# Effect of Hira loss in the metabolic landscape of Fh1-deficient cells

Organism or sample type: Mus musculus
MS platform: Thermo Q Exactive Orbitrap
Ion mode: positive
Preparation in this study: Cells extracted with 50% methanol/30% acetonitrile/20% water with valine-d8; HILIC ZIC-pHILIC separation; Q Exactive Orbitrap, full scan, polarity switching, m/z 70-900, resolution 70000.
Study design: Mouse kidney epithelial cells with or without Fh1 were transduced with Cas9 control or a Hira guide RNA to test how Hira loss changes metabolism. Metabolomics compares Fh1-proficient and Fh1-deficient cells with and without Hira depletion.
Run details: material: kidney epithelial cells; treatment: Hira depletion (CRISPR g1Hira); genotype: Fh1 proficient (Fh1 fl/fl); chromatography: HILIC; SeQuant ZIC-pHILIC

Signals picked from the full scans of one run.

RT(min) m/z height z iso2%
8.82 212.078 7.8e5 - -
8.82 468.140 7.3e5 - -
8.82 82.052 6.4e5 - -
8.82 71.072 4.7e5 - -
8.84 296.065 8.8e5 - -
8.84 236.149 4.0e5 - -
8.86 402.143 1.5e6 1 -
8.86 258.218 4.0e5 - -
8.88 283.121 2.9e5 - -
8.90 157.170 8.8e5 - -
8.90 98.983 8.6e5 - -
8.90 365.206 5.3e5 - -
8.90 231.123 3.3e5 - -
8.90 286.200 3.0e5 - -
8.92 86.060 2.4e6 - -
8.92 245.080 5.4e5 - -
8.94 260.171 1.1e6 - -
8.94 247.140 7.0e5 - -
8.94 226.107 4.6e5 - -
8.96 258.136 8.7e5 - -
8.96 114.055 8.5e5 - -
8.96 310.113 4.4e5 - -
8.96 225.134 4.3e5 - -
8.98 136.112 1.7e6 - -
8.98 196.064 1.3e6 - -
8.98 132.116 6.8e5 - -
8.98 109.076 3.4e5 - -
8.99 127.021 7.8e5 - -
9.01 132.087 2.1e6 - -
9.01 143.048 2.0e6 - -
9.01 376.051 1.1e6 - -
9.01 231.134 7.0e5 - -
9.01 253.032 6.3e5 - -
9.01 127.019 4.9e5 - -
9.03 416.055 8.4e5 - -
9.03 108.011 7.0e5 - -
9.05 87.078 1.3e6 - -
9.05 148.004 1.1e6 - -
9.05 501.065 8.7e5 - -
9.05 418.052 8.3e5 - -
9.07 115.050 1.3e6 - -
9.07 578.415 9.4e5 - -
9.07 91.052 8.6e5 - -
9.07 87.055 3.7e5 - -
9.09 98.983 1.2e6 - -
9.09 72.055 1.1e6 - -
9.11 131.082 2.2e6 - -
9.11 325.153 1.5e6 - -
9.15 332.146 9.6e5 - -
9.17 132.117 9.5e5 - -
9.19 98.983 1.4e6 - -
9.19 646.282 1.3e6 - -
9.21 600.266 1.9e6 - -
9.21 71.071 3.9e5 - -
9.22 261.604 2.9e6 - -
9.22 74.097 2.8e6 - -
9.22 88.076 2.3e6 - -
9.22 523.198 1.4e6 - -
9.22 71.072 1.4e6 - -
9.22 113.071 1.0e6 - -
9.22 164.092 6.9e5 - -
9.22 88.112 6.8e5 - -
9.24 386.168 1.6e6 - -
9.24 74.060 1.2e6 - -
9.24 440.060 7.7e5 - -
9.24 166.061 6.7e5 - -
9.24 726.299 3.6e5 - -
9.26 258.083 1.5e6 - -
9.26 86.095 1.3e6 - -
9.26 258.140 1.3e6 - -
9.26 296.065 9.0e5 - -
9.26 748.280 8.8e5 - -
9.28 491.179 2.7e6 1 -
9.28 120.081 3.8e5 - -
9.30 702.266 7.4e5 - -
9.32 340.153 2.7e6 1 -
9.34 323.174 1.3e6 - -
9.34 156.070 9.5e5 - -
9.34 189.087 4.9e5 - -
9.34 196.080 4.0e5 - -
9.36 275.103 5.1e5 - -
9.36 168.113 4.5e5 - -
9.36 158.154 4.0e5 - -
9.36 117.066 3.1e5 - -
9.38 402.143 1.4e6 - -
9.38 212.109 1.2e6 - -
9.38 212.078 8.1e5 - -
9.38 84.064 4.6e5 - -
9.38 188.175 4.4e5 - -
9.38 537.165 3.4e5 - -
9.38 168.077 2.9e5 - -
9.38 198.089 2.6e5 - -
9.38 246.133 2.6e5 - -
9.38 235.154 2.5e5 - -
9.40 88.076 1.7e6 - -
9.40 330.008 1.1e6 - -
9.40 578.273 4.6e5 - -
9.40 156.066 4.0e5 - -
9.40 212.061 2.9e5 - -
9.40 275.258 2.8e5 - -
